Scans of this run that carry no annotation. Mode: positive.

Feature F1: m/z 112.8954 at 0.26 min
m/z:
112.8945; 95.0603; 96.0644; 95.0218
Abundance:
999; 677; 76; 70

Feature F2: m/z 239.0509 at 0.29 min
m/z:
197.0300; 199.0255; 179.0621; 181.0345; 161.0542; 217.0102; 179.0253; 138.9953; 198.0312; 112.8955; 155.0104; 136.9984; 83.0245; 84.8663; 128.1121; 221.0492; 202.0974; 122.0301; 113.0884; 118.9870; 162.0569; 220.0394; 112.0868; 123.0573; 180.0230; 128.0296; 144.0410; 180.0640
Abundance:
999; 578; 428; 407; 271; 268; 253; 239; 175; 168; 161; 143; 118; 114; 114; 107; 100; 93; 89; 89; 89; 82; 78; 75; 75; 64; 64; 64

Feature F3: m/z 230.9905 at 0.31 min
m/z:
230.9892; 172.0990; 229.1620; 158.1151; 116.0695; 142.0845; 170.0567; 188.1077; 196.0710; 182.0328; 213.0940; 126.0906; 214.1149; 215.1055; 115.0537; 188.9989; 213.0539; 121.0185; 170.0362; 118.0884; 171.0346; 128.0766; 170.0221; 175.0471; 229.1370; 84.0820; 132.0613; 207.0540
Abundance:
999; 212; 210; 205; 147; 124; 117; 106; 97; 92; 92; 78; 78; 78; 74; 74; 69; 67; 67; 64; 64; 62; 62; 62; 62; 60; 60; 60

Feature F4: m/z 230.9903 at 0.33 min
m/z:
230.9909; 213.1157; 83.0206; 196.0600; 126.0951; 171.0265; 229.1521; 207.0198; 229.1299; 84.0404; 100.0710; 214.1431; 143.0074; 160.0959; 111.1039; 127.9959; 181.0121; 221.0607; 189.1350; 214.0777; 224.9868; 189.0127; 84.0803; 88.0409; 125.0031; 161.9664; 186.0284; 199.0305
Abundance:
999; 128; 118; 114; 107; 99; 97; 76; 74; 70; 70; 68; 64; 64; 58; 58; 52; 52; 50; 49; 49; 47; 45; 45; 45; 45; 45; 45

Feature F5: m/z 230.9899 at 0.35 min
m/z:
230.9917; 177.0044; 124.9951; 152.0162; 205.0022; 213.0165; 171.0038; 173.9907; 110.9950; 114.0891; 133.0213; 143.0005; 189.0013; 126.0623; 124.9760; 215.1791; 116.0711; 182.0857; 207.0309; 115.0526; 202.9805; 203.0252
Abundance:
999; 116; 111; 102; 86; 86; 83; 80; 75; 75; 75; 72; 72; 69; 66; 58; 50; 47; 47; 44; 42; 36

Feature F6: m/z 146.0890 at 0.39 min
m/z:
129.0189; 86.0637; 113.0175; 129.0695; 130.0795; 130.0936; 99.0436; 143.0109; 104.0743; 132.0094; 130.0207; 131.0676; 131.0270; 87.0110
Abundance:
999; 155; 139; 135; 124; 124; 116; 112; 105; 101; 89; 81; 70; 46

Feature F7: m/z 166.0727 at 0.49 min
m/z:
166.0718; 84.9582; 120.0801; 124.0570; 149.0485; 125.9911; 161.0151; 113.9602; 144.9959; 146.9398; 123.0298; 143.9967; 162.0155; 150.9691; 156.8231
Abundance:
999; 236; 100; 87; 80; 63; 54; 42; 42; 42; 38; 35; 31; 30; 23

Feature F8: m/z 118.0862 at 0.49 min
m/z:
118.0854; 118.1247; 117.9625; 117.0534; 117.0753
Abundance:
999; 139; 114; 82; 77

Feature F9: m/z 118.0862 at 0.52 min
m/z:
118.0868; 101.0597
Abundance:
999; 103

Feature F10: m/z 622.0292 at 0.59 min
m/z:
622.0284; 303.8881; 176.9091; 477.9924; 265.9483; 490.8867; 481.9291; 558.0042; 180.0686; 269.9268; 286.9325; 471.0189; 208.9621; 291.9401; 348.8671; 477.3791; 245.9392; 248.9196; 274.9163; 290.9949; 448.9067; 460.9512; 200.0149; 329.9573; 398.9628; 593.1370; 247.9291; 270.9763
Abundance:
999; 91; 87; 85; 82; 82; 76; 71; 67; 62; 62; 62; 60; 60; 60; 58; 56; 51; 51; 51; 51; 51; 49; 47; 47; 47; 45; 45

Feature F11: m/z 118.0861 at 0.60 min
m/z:
118.0857; 118.1251; 117.9789; 118.0512; 116.9717
Abundance:
999; 152; 65; 56; 39

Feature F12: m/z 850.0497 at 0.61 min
m/z:
808.0002; 850.0433; 809.0001; 675.9843; 700.5974; 431.9512; 448.8740; 335.9631; 807.9201; 299.9175; 543.9648; 648.9421; 655.9891; 695.8511; 292.9019; 583.8365; 340.0552; 382.8309; 678.9099; 587.8549; 678.7657; 155.0047; 295.0603; 396.0343; 563.9094; 714.7348; 551.8566; 716.7513
Abundance:
999; 336; 204; 189; 71; 61; 58; 56; 56; 52; 48; 48; 48; 48; 46; 46; 45; 45; 45; 43; 43; 41; 41; 41; 41; 41; 39; 39

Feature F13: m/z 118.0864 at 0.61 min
m/z:
118.0877; 102.0530; 115.9657
Abundance:
999; 92; 63

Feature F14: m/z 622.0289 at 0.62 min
m/z:
622.0309; 540.0032; 331.9529; 455.9761; 274.9342; 269.9395; 267.9474; 268.9257; 416.9698; 265.9506; 210.9205; 411.9728; 521.7418; 382.9200; 174.9975; 213.9162; 405.0280; 248.9837; 541.0101; 247.9299; 477.9889; 226.9600; 558.0172; 250.9129; 448.8486; 227.9763; 404.8036; 457.9922
Abundance:
999; 105; 103; 86; 76; 70; 64; 62; 60; 58; 56; 56; 56; 54; 52; 52; 52; 50; 50; 48; 48; 46; 46; 44; 44; 42; 42; 42

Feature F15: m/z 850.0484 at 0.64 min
m/z:
807.9978; 850.0604; 808.9965; 675.9937; 319.9333; 342.9220; 498.8773; 164.9236; 655.9749; 245.9902; 774.5096; 702.7586; 790.0116; 594.8591; 691.1519; 290.9063; 301.9683; 404.8890; 561.9735; 170.0221; 175.9937; 432.7764; 718.9712; 388.8782; 418.2497; 658.8102; 695.0116; 807.6645
Abundance:
999; 231; 137; 104; 85; 77; 75; 69; 65; 62; 58; 56; 54; 52; 52; 50; 50; 48; 48; 46; 46; 44; 44; 42; 42; 42; 42; 42

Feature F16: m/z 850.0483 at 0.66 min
m/z:
808.0028; 850.0469; 809.0142; 344.7919; 250.9138; 701.7894; 675.9801; 450.9648; 569.5080; 173.9942; 440.8268; 653.9067; 164.9212; 474.9700; 627.9689; 563.9715; 689.2554; 324.9149; 383.9380; 404.7908; 200.9605; 267.0075; 317.9440; 502.8268; 553.6755; 579.9840; 583.9626; 605.8688
Abundance:
999; 420; 294; 127; 109; 104; 98; 92; 92; 86; 83; 81; 78; 78; 75; 72; 72; 66; 66; 66; 63; 63; 63; 63; 63; 63; 63; 63

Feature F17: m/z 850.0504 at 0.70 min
m/z:
808.0104; 850.0437; 676.0046; 485.2747; 807.8661; 809.0067; 588.7217; 563.9698; 655.9868; 564.9627; 541.0089; 445.2604; 212.9167; 522.8884; 359.9493; 142.9355; 175.9855; 216.0242; 543.9780; 194.0015; 361.9454; 744.7266; 833.1616; 161.9459; 247.9270; 388.9585; 768.6810; 254.9655
Abundance:
999; 649; 145; 135; 129; 123; 120; 114; 101; 92; 89; 83; 80; 80; 74; 71; 71; 71; 71; 68; 65; 65; 58; 55; 55; 55; 55; 52

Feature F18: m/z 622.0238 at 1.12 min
m/z:
622.0266; 578.8286; 413.9774; 539.9910; 246.9194; 558.0243; 504.9032; 562.0361; 277.9166; 245.9352; 322.9658; 411.9647; 491.8259; 395.9821; 543.1012; 420.9962; 560.8099; 248.9763; 311.9368; 337.1009; 341.3473; 349.9640; 540.8406; 197.0261; 256.9718; 267.9473; 300.8673; 391.9151
Abundance:
999; 110; 103; 88; 86; 66; 64; 64; 61; 51; 51; 51; 51; 49; 49; 47; 47; 44; 44; 44; 42; 42; 42; 39; 39; 39; 39; 39

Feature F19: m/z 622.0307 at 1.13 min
m/z:
622.0222; 289.9417; 540.0042; 287.9460; 238.8618; 475.9642; 477.9742; 331.9505; 90.9776; 414.9563; 383.9662; 517.4045; 222.9646; 474.9451; 245.9201; 355.0851; 149.9459; 489.7717; 320.0411; 374.0268; 83.0216; 410.8697; 350.7939; 446.7931; 594.8635; 233.0858; 247.9426; 494.0092
Abundance:
999; 149; 139; 137; 99; 99; 99; 91; 86; 81; 76; 76; 71; 71; 66; 66; 61; 58; 56; 56; 53; 53; 51; 51; 51; 48; 48; 48

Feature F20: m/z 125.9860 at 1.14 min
m/z:
84.9593; 102.9677; 99.0040
Abundance:
999; 103; 96

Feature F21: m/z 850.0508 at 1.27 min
m/z:
807.9969; 850.0455; 809.0304; 808.9868; 703.7084; 675.9921; 391.9314; 305.7413; 143.0050; 349.9007; 679.8376; 695.9830; 482.9806; 249.9128; 361.9532; 438.8863; 510.7784; 641.6130; 346.9733; 361.0001; 413.2635; 410.9414; 658.9446; 720.9334; 818.8318; 459.9963; 541.7748; 543.9556
Abundance:
999; 299; 155; 135; 121; 103; 100; 98; 83; 83; 80; 77; 75; 66; 66; 66; 66; 66; 63; 63; 63; 57; 57; 57; 57; 55; 55; 55

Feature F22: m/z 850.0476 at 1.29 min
m/z:
807.9993; 850.0424; 809.0001; 675.9795; 299.9304; 613.8570; 810.0137; 436.9634; 515.1254; 593.1085; 676.7953; 788.4033; 357.9440; 257.9380; 591.7869; 655.9866; 175.9905; 564.9694; 175.0353; 630.8225; 186.9827; 232.9212; 393.9749; 807.9022; 610.8591; 638.9342; 678.0208; 693.9958
Abundance:
999; 397; 196; 141; 87; 80; 78; 73; 64; 64; 64; 62; 57; 55; 55; 55; 52; 52; 50; 48; 43; 43; 43; 43; 41; 41; 41; 41

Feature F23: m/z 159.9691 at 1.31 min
m/z:
159.9684; 97.9690; 131.9703; 113.9622; 141.9610; 100.0781; 131.9942; 90.9758; 103.9958; 101.0771; 154.9899; 116.9776; 125.9844; 114.9752; 142.9611; 114.9247; 142.9826
Abundance:
999; 353; 266; 253; 137; 111; 76; 71; 63; 61; 58; 55; 55; 50; 50; 42; 29

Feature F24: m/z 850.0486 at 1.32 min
m/z:
808.0004; 850.0465; 339.9413; 809.0260; 410.9600; 808.9934; 429.9507; 810.0044; 737.8002; 503.9544; 686.9869; 291.9328; 695.9941; 759.2935; 807.6451; 319.9258; 548.7164; 247.9295; 543.9352; 675.9760; 245.9388; 299.9308; 364.9181; 456.8600; 543.9654; 451.9332; 430.9366; 647.1030
Abundance:
999; 401; 165; 118; 109; 109; 96; 90; 87; 84; 78; 72; 72; 72; 72; 68; 68; 65; 65; 65; 62; 62; 62; 62; 62; 59; 56; 56

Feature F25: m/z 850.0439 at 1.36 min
m/z:
808.0015; 850.0443; 809.0079; 485.8786; 231.9451; 340.9522; 563.9906; 431.9419; 754.7366; 299.9270; 317.9465; 442.0016; 662.2244; 676.0388; 807.8254; 196.9084; 249.9043; 548.7944; 246.9151; 451.9577; 594.8344; 523.9474; 692.7570; 441.7100; 484.8290; 733.2764; 775.2623; 371.8372
Abundance:
999; 399; 324; 320; 138; 122; 115; 111; 99; 95; 95; 95; 95; 95; 95; 91; 91; 91; 87; 87; 87; 83; 83; 79; 79; 79; 79; 71

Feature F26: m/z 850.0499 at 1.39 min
m/z:
808.0024; 850.0427; 675.9934; 808.9853; 608.8409; 234.9629; 583.9846; 267.9957; 722.7180; 543.9700; 634.6955; 245.9366; 635.9042; 685.5312; 703.2828; 806.3740; 323.9911; 347.9813; 563.9717; 583.8203; 832.5070; 535.8773; 412.9229; 676.9797; 552.7891; 763.9835; 458.8755; 460.9614
Abundance:
999; 350; 102; 93; 82; 76; 73; 68; 65; 62; 62; 59; 59; 59; 59; 59; 56; 56; 56; 56; 56; 54; 51; 51; 48; 48; 45; 45

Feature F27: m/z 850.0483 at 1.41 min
m/z:
808.0072; 850.0563; 675.9837; 502.4564; 583.9610; 808.8828; 185.9523; 809.0638; 431.9393; 713.0052; 550.3933; 175.9866; 245.9446; 297.9362; 734.7147; 339.9248; 479.9986; 666.8882; 785.8433; 696.3693; 218.0727; 236.9705; 596.8530; 299.9287; 354.9013; 299.9056; 563.9463; 675.9380
Abundance:
999; 392; 278; 194; 149; 128; 118; 94; 90; 90; 87; 83; 83; 83; 83; 80; 80; 80; 80; 76; 73; 73; 73; 69; 69; 66; 66; 66

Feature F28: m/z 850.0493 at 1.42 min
m/z:
808.0057; 850.0405; 676.0123; 677.0133; 461.9930; 789.8651; 326.9013; 545.9467; 311.0123; 383.8739; 809.0092; 626.8905; 696.9904; 807.7668; 164.0322; 500.8698; 340.9432; 385.2255; 540.9869; 643.3257; 664.7814; 840.5199; 359.0136; 412.8724; 679.8818; 810.9460; 418.9700; 675.9727
Abundance:
999; 517; 141; 97; 95; 87; 73; 73; 70; 70; 70; 68; 65; 65; 62; 62; 60; 57; 57; 57; 57; 57; 54; 51; 51; 51; 49; 49

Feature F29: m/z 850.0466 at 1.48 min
m/z:
808.0010; 850.0364; 809.0118; 655.9753; 743.9801; 220.9618; 134.9869; 706.6594; 564.9628; 563.8795; 625.5734; 500.9906; 747.9509; 775.9047; 438.9138; 807.8536; 812.0013; 175.9868; 246.9271; 709.7417; 324.9337; 543.9775; 584.9956; 629.9227; 636.0059; 248.9080; 572.7715; 679.0228
Abundance:
999; 383; 369; 122; 115; 104; 100; 100; 97; 86; 86; 82; 82; 82; 79; 79; 79; 75; 75; 75; 72; 72; 72; 72; 72; 64; 64; 57

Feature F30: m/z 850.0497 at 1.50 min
m/z:
808.0038; 850.0569; 218.9711; 655.9763; 675.9903; 642.9332; 347.0495; 808.9981; 320.9581; 807.8135; 158.9590; 299.9553; 359.9485; 369.9229; 602.8861; 808.8215; 540.8802; 807.9370; 236.9622; 268.9267; 807.9017; 548.9056; 584.8301; 775.4052; 803.9606; 197.0636; 246.9958; 270.9566
Abundance:
999; 405; 156; 156; 153; 113; 110; 110; 107; 95; 92; 89; 89; 89; 89; 89; 86; 83; 67; 67; 67; 64; 61; 61; 61; 58; 58; 58

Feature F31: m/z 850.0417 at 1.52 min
m/z:
808.0076; 809.0024; 850.0504; 175.9898; 676.9843; 675.9729; 725.3096; 544.9567; 83.0196; 296.9480; 763.0044; 722.8220; 219.0154; 563.9969; 431.9477; 608.9760; 730.7771; 807.9095; 813.3678; 135.0005; 183.9551; 245.9348; 486.7947; 674.3455; 674.7639; 754.6658; 323.8496; 442.0088
Abundance:
999; 206; 143; 133; 94; 67; 61; 59; 55; 53; 53; 49; 45; 45; 43; 41; 41; 41; 41; 39; 37; 37; 37; 37; 35; 35; 33; 33

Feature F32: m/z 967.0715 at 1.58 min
m/z:
922.0147; 923.0298; 677.9907; 924.0220; 789.9874; 632.8718; 767.4248; 860.8577; 529.0126; 247.9297; 83.0192; 250.9146; 347.8685; 205.0484; 706.6506; 799.8177; 143.0479; 565.9548; 847.2694; 224.1024; 734.6961; 780.5132; 922.9322; 923.8668; 229.9236; 675.9588; 897.8831; 962.9431
Abundance:
999; 205; 139; 134; 103; 92; 87; 78; 71; 68; 66; 59; 59; 54; 52; 52; 49; 49; 49; 47; 47; 45; 45; 45; 42; 42; 42; 42

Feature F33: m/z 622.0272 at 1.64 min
m/z:
622.0306; 331.9605; 413.9699; 396.9195; 395.9740; 309.9510; 458.7480; 226.9465; 400.7861; 337.0954; 285.9497; 539.9694; 187.9429; 228.8715; 243.9418; 471.8206; 477.9764; 267.9305; 269.9372; 248.9766; 250.9883; 288.9334; 392.8943; 287.9458; 494.8863; 555.2046; 124.0461; 373.9668
Abundance:
999; 122; 108; 74; 67; 63; 61; 59; 59; 54; 52; 52; 47; 47; 47; 47; 47; 45; 45; 43; 43; 43; 43; 40; 40; 40; 38; 38

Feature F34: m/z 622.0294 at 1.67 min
m/z:
622.0229; 350.8984; 351.9576; 353.9502; 413.9794; 125.9934; 371.8463; 212.9207; 333.9641; 305.8676; 437.9763; 274.9332; 241.9440; 469.8785; 226.9815; 397.8053; 457.9843; 510.0334; 558.9189; 375.9638; 558.0101; 560.7590; 183.9840; 186.9641; 472.7607; 316.9542; 318.8941; 333.0153
Abundance:
999; 155; 126; 126; 126; 123; 95; 92; 82; 79; 76; 73; 70; 70; 66; 66; 66; 66; 66; 63; 63; 63; 60; 60; 60; 57; 57; 57

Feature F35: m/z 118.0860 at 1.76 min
m/z:
118.0852; 114.9724
Abundance:
999; 90

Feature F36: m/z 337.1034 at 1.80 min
m/z:
337.1039; 95.0466; 235.1026; 313.0641; 214.9320; 308.1243; 188.8560; 310.0125; 317.2067; 299.8597; 203.9809
Abundance:
999; 147; 118; 118; 109; 109; 90; 85; 62; 57; 52

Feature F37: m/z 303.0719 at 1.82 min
m/z:
127.0380; 303.0696; 128.0384; 85.1097; 268.8966; 143.9855; 173.0394; 141.0128; 221.0453; 285.9911; 282.9829; 205.0462
Abundance:
999; 149; 107; 88; 79; 73; 70; 67; 67; 55; 52; 34

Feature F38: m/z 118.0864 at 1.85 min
m/z:
118.0866; 116.9707; 118.1199; 117.9938
Abundance:
999; 144; 91; 66

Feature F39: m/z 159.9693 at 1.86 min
m/z:
159.9684; 100.0749; 97.9675; 141.9556; 131.9759; 113.9645; 128.9464; 114.9729; 135.9224; 132.9652; 98.9682; 117.9786; 133.0653; 134.9817; 142.9658
Abundance:
999; 304; 301; 261; 228; 149; 111; 87; 87; 84; 71; 65; 62; 62; 57

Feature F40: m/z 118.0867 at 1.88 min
m/z:
118.0851; 108.9588
Abundance:
999; 74

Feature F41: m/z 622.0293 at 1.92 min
m/z:
622.0259; 540.0066; 435.9592; 278.0049; 454.8733; 245.9338; 247.9311; 398.9805; 415.9711; 336.1770; 334.9508; 393.9451; 509.9837; 513.7831; 287.9533; 362.9139; 458.2403; 558.0292; 349.9635; 416.9268; 495.9948; 232.9253; 269.9296; 477.9869; 556.2741; 349.9081; 251.9227; 270.9222
Abundance:
999; 124; 110; 101; 98; 93; 84; 84; 82; 79; 76; 73; 73; 70; 68; 68; 62; 62; 59; 59; 59; 56; 56; 56; 56; 53; 51; 51

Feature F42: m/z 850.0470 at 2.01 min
m/z:
807.9951; 850.0350; 809.0201; 808.9952; 563.9643; 175.9864; 485.7053; 695.9790; 804.6882; 650.6357; 372.8995; 809.9896; 655.9683; 656.0002; 162.9700; 245.9341; 583.9646; 276.9774; 814.0292; 557.9358; 657.9835; 735.9296; 785.4149; 498.8484; 518.9106; 686.9069; 697.9479; 715.8641
Abundance:
999; 410; 169; 163; 141; 138; 119; 100; 97; 81; 78; 72; 69; 69; 63; 60; 60; 56; 56; 53; 53; 53; 53; 50; 50; 50; 50; 50

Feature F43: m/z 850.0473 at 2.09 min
m/z:
807.9985; 675.9766; 655.9673; 850.0529; 808.9844; 676.6475; 372.0008; 583.9811; 771.8179; 718.7561; 431.9458; 674.4166; 309.6979; 789.9608; 758.7255; 254.9662; 264.9815; 328.9723; 167.9378; 542.9854; 432.8626; 521.3133; 604.7635; 765.0575; 477.1991; 583.9037; 807.4886; 808.6829
Abundance:
999; 241; 148; 145; 130; 112; 109; 100; 97; 94; 85; 81; 78; 78; 75; 69; 69; 69; 66; 66; 63; 63; 63; 63; 60; 60; 60; 60

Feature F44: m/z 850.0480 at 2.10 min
m/z:
807.9989; 850.0555; 808.9945; 299.9232; 807.9286; 274.9552; 608.1001; 319.9380; 454.9759; 562.8297; 808.8781; 563.9537; 675.9642; 818.8071; 584.9817; 451.9596; 583.9767; 266.9209; 408.9871; 500.8573; 786.8171; 228.8698; 705.8325; 736.9414; 791.0298; 813.0922; 636.9661; 650.9428
Abundance:
999; 409; 165; 125; 102; 92; 92; 89; 86; 86; 86; 82; 82; 82; 79; 76; 76; 73; 73; 73; 69; 66; 66; 66; 66; 66; 63; 59

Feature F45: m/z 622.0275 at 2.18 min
m/z:
622.0302; 393.9668; 413.9821; 183.9495; 557.9093; 185.9517; 498.7932; 578.8762; 309.9574; 244.9013; 267.9442; 158.9625; 537.9948; 266.9323; 398.9770; 558.0090; 559.9496; 241.9463; 270.9831; 415.3854; 332.9339; 242.9339; 498.7454; 186.9624; 401.8955; 467.7662; 165.9415; 311.9572
Abundance:
999; 135; 120; 81; 81; 79; 71; 69; 66; 61; 61; 59; 59; 56; 56; 56; 56; 52; 52; 52; 49; 47; 47; 44; 44; 44; 42; 39

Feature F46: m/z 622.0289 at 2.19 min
m/z:
622.0320; 540.0201; 460.0813; 315.0872; 517.5103; 287.9493; 434.9509; 481.0003; 564.8404; 266.9308; 514.8549; 500.9009; 243.9468; 290.9152; 250.9119; 354.9514; 448.9138; 477.9971; 164.9008; 539.9932; 455.9904
Abundance:
999; 113; 95; 78; 75; 72; 69; 69; 66; 64; 64; 58; 55; 55; 52; 49; 49; 49; 40; 40; 32

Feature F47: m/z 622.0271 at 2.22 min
m/z:
622.0298; 331.9479; 475.9958; 455.9867; 616.7477; 227.9174; 540.0107; 394.9701; 446.9857; 289.9427; 230.9778; 83.0179; 207.9998; 351.9352; 371.9557; 444.9100; 247.9281; 395.2361; 234.9234; 272.8988; 393.9741; 560.0179; 285.9511; 311.9482; 391.9618; 416.9764; 490.1324; 332.9436
Abundance:
999; 165; 148; 121; 114; 107; 107; 96; 96; 93; 90; 86; 83; 83; 83; 79; 76; 76; 72; 72; 72; 72; 69; 69; 65; 65; 65; 62

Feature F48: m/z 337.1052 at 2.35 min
m/z:
337.1037; 276.9741; 156.0702; 207.0881; 257.0329; 213.0587; 256.9348; 225.0227; 319.2849; 278.2165; 195.1107; 288.9643; 184.9362
Abundance:
999; 251; 127; 108; 85; 81; 81; 73; 69; 66; 62; 62; 42

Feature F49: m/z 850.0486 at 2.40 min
m/z:
808.0062; 850.0540; 675.9987; 809.0090; 319.9270; 246.9210; 724.8779; 245.9366; 563.9753; 809.0861; 259.9726; 723.4557; 320.9084; 186.0144; 331.9986; 678.3862; 847.3297; 658.8069; 669.3312; 807.9232; 83.0207; 528.9178; 652.8078; 656.7056; 584.9174; 184.9622; 320.1819; 513.9294
Abundance:
999; 416; 114; 109; 82; 79; 79; 75; 75; 75; 66; 66; 64; 57; 57; 57; 57; 54; 54; 54; 52; 52; 52; 48; 45; 43; 43; 43

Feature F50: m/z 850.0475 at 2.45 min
m/z:
807.9977; 850.0428; 808.9974; 245.9314; 606.9548; 487.9505; 222.9961; 247.9418; 510.9739; 228.9122; 317.9350; 788.4832; 335.1153; 501.7321; 708.2986; 428.8120; 505.9069; 390.9345; 581.9812; 175.9910; 661.8785; 285.0869; 563.9523; 598.7500; 629.8761; 308.9645; 541.0533; 575.0466
Abundance:
999; 312; 204; 160; 134; 126; 123; 115; 111; 108; 108; 97; 93; 93; 93; 89; 89; 85; 85; 82; 82; 78; 78; 78; 78; 74; 74; 74

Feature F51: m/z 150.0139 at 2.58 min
m/z:
150.0157; 148.0424; 104.0087; 98.9987; 131.9727; 140.9326; 88.0082; 122.0229; 128.0144
Abundance:
999; 134; 106; 90; 90; 90; 79; 79; 75

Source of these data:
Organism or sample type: Mus musculus
MS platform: Bruker impact HD (Q-TOF)
Material: urine
Time: embryonic day 17.5
Data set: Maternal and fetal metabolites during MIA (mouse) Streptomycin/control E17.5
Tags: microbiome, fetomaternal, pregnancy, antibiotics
